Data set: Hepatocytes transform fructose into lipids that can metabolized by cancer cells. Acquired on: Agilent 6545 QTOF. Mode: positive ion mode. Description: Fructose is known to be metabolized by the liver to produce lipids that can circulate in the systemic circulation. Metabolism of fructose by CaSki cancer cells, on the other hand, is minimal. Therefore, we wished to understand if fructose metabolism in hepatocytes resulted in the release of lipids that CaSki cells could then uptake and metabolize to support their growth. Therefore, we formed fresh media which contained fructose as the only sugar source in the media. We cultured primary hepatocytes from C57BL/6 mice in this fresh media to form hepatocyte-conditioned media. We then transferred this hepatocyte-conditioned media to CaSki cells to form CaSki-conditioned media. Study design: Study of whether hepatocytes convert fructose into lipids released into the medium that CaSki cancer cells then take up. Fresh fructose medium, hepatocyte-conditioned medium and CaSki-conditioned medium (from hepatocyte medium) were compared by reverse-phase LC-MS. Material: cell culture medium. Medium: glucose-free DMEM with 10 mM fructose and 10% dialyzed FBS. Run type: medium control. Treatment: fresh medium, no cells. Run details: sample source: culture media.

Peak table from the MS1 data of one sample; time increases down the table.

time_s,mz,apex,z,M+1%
1495,805.5,3.5e2,-,-
1495,788.5,3.1e2,-,-
1495,864.5,2.9e2,-,-
1496,700.4,3.7e2,-,-
1496,722.5,3.1e2,-,-
1496,628.4,3.0e2,-,-
1497,820.5,2.7e2,-,-
1498,908.6,3.6e2,-,-
1499,239.2,6.3e2,-,-
1499,980.6,4.0e2,-,-
1501,678.5,3.0e2,-,-
1503,863.9,5.0e2,-,-
1503,792.6,4.6e2,-,-
1503,722.5,3.1e2,-,-
1503,788.5,2.7e2,-,-
1504,700.4,3.2e2,-,-
1505,526.4,4.1e2,-,-
1505,530.4,2.8e2,-,-
1505,908.6,3.2e2,-,-
1505,893.5,2.8e2,-,-
1506,761.5,2.6e2,-,-
1507,836.6,3.8e2,-,-
1508,488.4,4.5e2,-,-
1509,952.6,2.9e2,-,-
1510,482.4,4.3e2,-,-
1510,370.4,3.9e2,-,-
1510,478.4,5.1e2,-,-
1510,766.5,3.1e2,-,-
1511,849.5,2.6e2,-,-
1512,634.5,2.9e2,-,-
1513,820.5,3.2e2,-,-
1513,788.5,3.1e2,-,-
1513,908.6,3.0e2,-,-
1513,864.5,2.9e2,-,-
1514,590.4,3.2e2,-,-
1514,722.5,3.2e2,-,-
1515,1122.9,4.3e2,1,78
1515,678.5,3.7e2,-,-
1518,239.2,5.6e2,-,-
1524,672.4,3.9e2,-,-
1526,864.5,2.8e2,-,-
1528,820.5,3.1e2,-,-
1533,526.4,3.7e2,-,-
1538,849.5,3.3e2,-,-
1538,766.5,2.7e2,-,-
1539,678.5,3.0e2,-,-
1540,438.4,2.7e2,-,-
1540,836.6,3.3e2,-,-
1541,700.4,3.6e2,-,-
1542,257.1,3.3e2,-,-
1543,744.5,3.2e2,-,-
1543,864.5,3.0e2,-,-
1547,722.5,3.1e2,-,-
1548,788.5,2.7e2,-,-
1548,468.4,2.7e2,-,-
1548,700.4,2.8e2,-,-
1549,672.4,3.5e2,-,-
1549,908.6,2.8e2,-,-
1550,820.5,3.3e2,-,-
1550,766.5,2.9e2,-,-
1552,482.4,3.3e2,-,-
1552,836.6,3.3e2,-,-
1554,488.4,5.0e2,-,-
1555,744.5,2.9e2,-,-
1555,788.5,2.7e2,-,-
1556,952.6,2.5e2,-,-
1557,526.4,3.8e2,-,-
1558,980.6,3.4e2,-,-
1558,678.5,3.1e2,-,-
1559,482.4,3.0e2,-,-
1565,700.4,3.2e2,-,-
1566,526.4,3.4e2,-,-
1566,820.5,2.8e2,-,-
1566,656.4,2.6e2,-,-
1567,952.6,2.9e2,-,-
1567,488.4,3.5e2,-,-
1567,836.6,3.3e2,-,-
1567,980.6,2.7e2,-,-
1571,908.6,3.0e2,-,-
1572,744.5,3.7e2,-,-
1572,678.5,2.8e2,-,-
1576,700.4,3.7e2,-,-
1577,849.5,3.8e2,-,-
1580,672.4,3.9e2,-,-
1581,820.5,2.9e2,-,-
1582,936.6,4.3e2,-,-
1582,810.6,3.3e2,-,-
1585,628.4,2.3e2,-,-
1588,678.5,3.2e2,-,-
1588,766.5,2.8e2,-,-
1590,820.5,3.1e2,-,-
1590,482.4,4.3e2,-,-
1590,849.5,3.3e2,-,-
1591,864.5,3.4e2,-,-
1591,908.6,3.8e2,-,-
1592,526.4,3.5e2,-,-
1592,672.4,3.5e2,-,-
1592,805.5,2.9e2,-,-
1593,634.5,2.9e2,-,-
1595,744.5,3.2e2,-,-
1596,488.4,3.2e2,-,-
1599,239.2,6.1e2,-,-
1603,788.5,3.1e2,-,-
1604,488.4,3.0e2,-,-
1604,908.6,2.8e2,-,-
1605,952.6,2.6e2,-,-
1607,526.4,3.1e2,-,-
1607,849.5,3.0e2,-,-
1609,700.4,3.2e2,-,-
1609,908.6,2.9e2,-,-
1609,864.5,3.6e2,-,-
1611,788.5,3.0e2,-,-
1611,678.5,2.9e2,-,-
1612,820.5,3.2e2,-,-
1612,526.4,3.0e2,-,-
1614,980.6,3.5e2,-,-
1615,722.5,2.8e2,-,-
